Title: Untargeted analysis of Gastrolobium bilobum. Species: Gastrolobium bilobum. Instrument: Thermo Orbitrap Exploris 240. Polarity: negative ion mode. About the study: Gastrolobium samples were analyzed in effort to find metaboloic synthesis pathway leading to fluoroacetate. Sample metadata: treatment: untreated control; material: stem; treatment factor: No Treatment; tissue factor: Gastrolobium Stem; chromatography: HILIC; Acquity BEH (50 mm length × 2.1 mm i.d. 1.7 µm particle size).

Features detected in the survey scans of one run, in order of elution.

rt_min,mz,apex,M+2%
2.85,227.0566,7.0e4,-
2.85,342.8249,5.0e4,-
2.85,232.9319,4.5e4,-
2.86,96.0203,5.5e4,-
2.86,93.0078,4.2e5,-
2.86,182.9990,1.9e5,-
2.87,79.0176,5.4e4,-
2.87,206.9662,4.5e4,-
2.87,187.8887,4.8e4,-
2.88,183.0037,7.9e4,-
2.89,337.8609,6.2e4,-
2.89,188.9330,1.8e5,-
2.89,308.8638,8.0e4,-
2.89,100.9048,7.3e4,-
2.89,206.9664,4.5e4,-
2.90,207.9311,5.7e4,-
2.91,191.9322,9.0e4,-
2.91,135.0425,5.4e4,-
2.91,174.9512,4.7e4,-
2.91,164.9571,5.2e4,-
2.92,93.0079,4.7e5,-
2.92,163.9288,6.3e4,-
2.92,229.0081,1.0e5,-
2.92,96.0203,5.6e4,-
2.92,161.0455,4.5e4,-
2.93,93.0078,4.6e5,-
2.93,210.9497,9.3e4,-
2.93,144.9433,8.0e4,-
2.93,100.9049,6.3e4,-
2.93,96.9696,1.7e5,-
2.93,328.8272,6.9e4,-
2.93,353.8489,6.8e4,-
2.93,182.9986,2.0e5,-
2.93,235.9261,2.1e5,-
2.93,232.9521,8.2e4,-
2.93,150.9829,5.0e4,-
2.93,232.9321,4.8e4,-
2.93,316.8010,4.5e4,-
2.94,154.9742,4.4e5,-
2.94,229.0072,1.2e5,-
2.94,227.0606,6.1e4,-
2.94,133.0142,4.5e4,-
2.94,228.9606,2.5e5,-
2.94,179.9812,5.9e4,-
2.94,326.8300,1.7e5,-
2.94,207.9762,1.6e5,-
2.94,210.9836,1.4e5,-
2.94,280.9384,1.1e5,-
2.94,100.9048,7.1e4,-
2.94,275.8798,5.7e4,-
2.94,258.9592,5.2e4,-
2.94,207.9187,2.9e5,-
2.94,228.9821,8.3e4,-
2.94,234.7615,6.0e4,-
2.94,128.9596,5.6e4,-
2.95,102.9488,1.6e5,-
2.95,166.9937,1.6e5,-
2.95,258.9514,1.4e5,-
2.95,93.0078,4.6e5,-
2.95,96.9696,1.7e5,-
2.95,184.9928,1.6e5,-
2.95,336.8588,4.9e5,-
2.95,289.9367,1.5e5,-
2.96,182.9983,2.7e5,-
2.96,128.9749,5.8e4,-
2.96,194.9886,5.0e4,-
2.96,133.9952,4.5e4,-
2.96,152.9786,2.4e5,-
2.96,257.9551,9.6e4,-
2.96,90.0277,4.7e4,-
2.96,90.9997,3.4e5,-
2.97,285.9085,8.6e4,-
2.97,346.9784,2.6e5,-
2.97,187.9417,5.0e4,-
2.97,161.0457,4.9e4,-
2.97,482.7890,9.6e4,-
2.97,307.8559,5.6e4,-
2.97,245.9922,5.3e4,-
2.97,342.8248,4.7e4,-
2.97,248.9609,5.0e4,-
2.97,192.9283,4.8e4,-
2.98,153.9000,9.7e4,-
2.98,184.9505,6.6e4,-
2.98,136.9836,6.5e4,-
2.98,214.8799,9.6e4,-
2.98,334.8635,8.1e4,-
2.98,208.9770,6.0e4,-
2.98,68.9960,2.3e5,-
2.98,204.9565,2.2e5,-
2.98,366.9845,1.2e5,-
2.98,306.9376,2.2e5,-
2.98,224.9087,1.2e5,-
2.98,340.8359,9.1e4,-
2.98,178.9574,6.4e4,-
2.99,197.8898,4.0e5,-
2.99,75.0087,2.5e5,-
2.99,376.8123,4.8e4,-
2.99,328.8271,4.9e4,-
2.99,161.0456,4.7e4,-
3.00,239.9030,5.1e4,-
3.00,199.8868,1.6e5,-
3.00,161.8846,6.4e4,-
3.00,146.0347,4.9e4,-
3.00,93.0079,5.3e5,-
3.00,275.8798,5.7e4,-
3.01,212.8817,7.3e4,-
3.01,100.9050,6.8e4,-
3.01,534.8047,6.4e4,-
3.01,254.9392,5.5e4,-
3.01,256.9639,5.2e4,-
3.01,210.8841,1.1e5,-
3.01,163.0248,7.3e4,-
3.01,208.9772,4.6e4,-
3.02,87.0087,2.0e5,-
3.02,183.0011,2.0e5,-
3.02,376.8124,6.4e4,-
3.02,96.0203,6.0e4,-
3.02,232.9318,5.6e4,-
3.02,174.8649,5.1e4,-
3.02,297.9849,7.9e4,-
3.03,161.0456,5.4e4,-
3.03,342.8246,6.0e4,-
3.03,182.9778,2.2e5,-
3.03,227.0542,8.1e4,-
3.03,363.9732,4.6e4,-
3.03,386.8413,2.0e5,-
3.03,230.9983,1.5e5,-
3.03,224.8035,9.5e4,-
3.03,275.9061,5.4e4,-
3.03,296.9707,4.9e4,-
3.04,182.9697,5.9e4,-
3.04,410.8124,4.7e4,-
3.05,244.9854,1.1e5,-
3.05,173.9261,4.6e4,-
3.05,246.9877,4.5e4,-
3.05,248.8871,6.2e4,-
3.06,96.0203,5.7e4,-
3.06,135.0425,5.5e4,-
3.06,93.0079,5.9e5,-
3.06,131.0714,7.5e4,-
3.06,226.9274,5.4e4,-
3.06,220.9625,4.6e4,-
3.06,192.9286,4.7e4,-
3.07,229.0085,1.1e5,-
3.07,100.9050,6.1e4,-
3.07,187.8610,2.8e5,-
3.07,196.8943,1.0e5,-
3.07,227.0594,8.4e4,-
3.07,456.8611,5.6e4,-
3.07,404.8461,1.2e5,-
3.08,182.9982,2.1e5,-
3.08,476.7759,5.7e4,-
3.08,146.0347,5.7e4,-
3.08,80.0016,4.6e4,-
3.09,191.8552,5.1e4,-
3.09,540.8214,4.8e4,-
3.09,472.8336,1.1e5,-
3.09,226.8011,6.5e4,-
3.10,189.8581,1.9e5,-
3.10,410.8121,4.8e4,-
3.11,79.0176,4.7e4,-
3.11,161.0456,5.2e4,-
3.11,182.9979,1.8e5,-
3.11,258.9159,3.6e5,-
3.12,229.0087,1.1e5,-
3.12,112.9907,5.3e4,-
3.12,82.9719,5.3e4,-
3.12,264.8819,9.5e4,-
3.13,113.9889,1.8e5,-
3.13,68.0016,1.5e5,-
3.13,183.0036,7.5e4,-
3.15,408.8230,8.8e4,-
3.15,80.0016,4.7e4,-
3.16,242.8997,4.7e4,-
3.16,229.0088,9.8e4,-
3.16,191.9323,5.1e4,-
3.17,182.9990,1.6e5,-
3.17,112.9807,7.2e4,-
3.17,138.8602,7.8e4,-
3.17,202.0732,5.2e4,-
3.17,135.0424,5.2e4,-
3.18,93.0079,4.7e5,-
3.18,182.9991,1.6e5,-
3.18,229.0088,9.7e4,-
3.18,183.0025,6.4e4,-
3.19,310.8878,6.2e4,-
3.20,157.8719,7.1e4,-
3.20,236.8304,4.5e4,-
3.20,190.8883,4.9e4,-
3.20,66.0098,1.1e5,-
3.21,273.0204,5.0e4,-
3.21,394.8908,1.7e5,-
3.21,164.9570,1.1e5,-
3.21,310.9311,7.5e4,-
3.22,87.0087,1.5e5,-
3.22,229.0081,9.2e4,-
3.22,332.8694,8.3e4,-
3.23,254.9265,6.2e4,-
3.25,144.9918,4.7e4,-
3.25,182.9802,1.6e5,-
